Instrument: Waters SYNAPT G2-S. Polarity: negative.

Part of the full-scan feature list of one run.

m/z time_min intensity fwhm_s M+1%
125.929 11.00 3.6e2 25 -
778.743 11.00 3.4e2 20 -
825.806 11.00 3.4e2 33 79
621.848 11.00 3.1e2 76 -
628.786 11.00 3.0e2 124 -
841.779 11.00 3.0e2 96 -
392.877 11.00 2.6e2 101 -
842.698 11.00 1.8e2 89 -
176.895 11.00 1.5e2 20 -
141.924 11.08 4.6e2 40 -
789.765 11.08 4.0e2 31 -
181.992 11.08 2.7e2 112 -
798.727 11.08 2.6e2 20 -
560.797 11.08 2.4e2 108 -
773.715 11.08 1.3e2 28 -
842.782 11.13 3.6e2 36 -
746.791 11.13 3.4e2 33 -
606.869 11.13 2.6e2 84 -
726.723 11.13 2.5e2 33 -
342.874 11.13 2.5e2 48 -
827.728 11.13 1.8e2 28 -
554.852 11.21 5.2e2 44 -
460.862 11.21 3.0e2 104 -
834.745 11.21 1.9e2 40 -
716.755 11.21 1.6e2 20 -
600.777 11.27 3.2e2 99 -
847.730 11.27 2.5e2 76 -
605.869 11.27 2.0e2 33 -
101.942 11.27 1.7e2 48 -
824.802 11.35 7.9e2 145 -
225.957 11.35 2.8e2 48 -
233.972 11.35 2.6e2 68 -
843.714 11.35 1.9e2 31 -
808.745 11.35 1.2e2 40 -
822.710 11.41 4.8e2 97 -
209.079 11.41 3.7e2 48 -
600.772 11.41 3.2e2 68 -
358.845 11.41 3.0e2 43 -
220.954 11.41 2.9e2 116 -
831.748 11.41 2.8e2 72 -
154.995 11.41 2.3e2 36 -
786.754 11.41 2.3e2 20 -
333.937 11.41 2.0e2 31 -
294.179 11.41 1.9e2 44 -
838.689 11.41 1.6e2 56 -
816.771 11.41 1.6e2 40 -
820.713 11.46 5.5e2 48 -
334.921 11.46 4.9e2 92 -
142.996 11.46 3.2e2 53 -
432.843 11.46 2.1e2 40 -
780.738 11.46 2.0e2 41 -
309.172 11.54 4.2e2 71 -
360.973 11.54 3.1e2 61 -
574.774 11.54 3.1e2 81 -
836.683 11.54 2.7e2 56 -
167.033 11.54 2.6e2 33 -
364.866 11.60 5.0e2 71 -
832.754 11.60 4.7e2 12 -
125.929 11.60 2.4e2 63 -
492.811 11.60 2.1e2 64 -
394.889 11.60 1.9e2 33 -
684.735 11.60 1.9e2 60 -
741.845 11.60 1.5e2 48 -
292.986 11.68 4.7e2 53 -
782.731 11.68 1.9e2 25 -
349.898 11.68 1.5e2 25 -
642.760 11.74 3.4e2 109 -
730.733 11.74 1.5e2 40 -
516.814 11.82 6.4e2 53 -
502.839 11.82 4.9e2 64 -
350.894 11.82 3.3e2 48 -
586.800 11.82 3.2e2 23 -
737.752 11.82 2.4e2 36 -
825.734 11.82 2.1e2 36 -
258.916 11.82 2.1e2 36 -
778.738 11.87 4.8e2 23 -
748.786 11.87 3.2e2 69 -
239.067 11.87 3.1e2 77 -
824.717 11.87 2.4e2 56 -
212.004 11.87 2.0e2 31 -
700.716 11.87 1.8e2 76 -
228.902 11.87 1.4e2 28 -
296.870 11.87 1.2e2 20 -
824.801 11.93 7.1e2 35 -
128.035 11.93 3.9e2 51 -
836.698 11.93 3.2e2 25 -
448.825 11.93 3.0e2 35 -
417.890 11.93 1.7e2 51 -
341.004 11.93 1.6e2 48 -
389.160 12.01 5.4e2 28 33
187.097 12.01 3.9e2 185 -
172.958 12.01 2.8e2 41 -
668.774 12.01 2.5e2 44 -
311.201 12.01 2.2e2 89 -
237.036 12.01 1.8e2 68 -
766.773 12.01 1.6e2 40 -
626.793 12.07 6.2e2 28 -
848.719 12.07 5.7e2 25 -
538.879 12.07 3.7e2 49 -
271.064 12.07 3.6e2 157 -
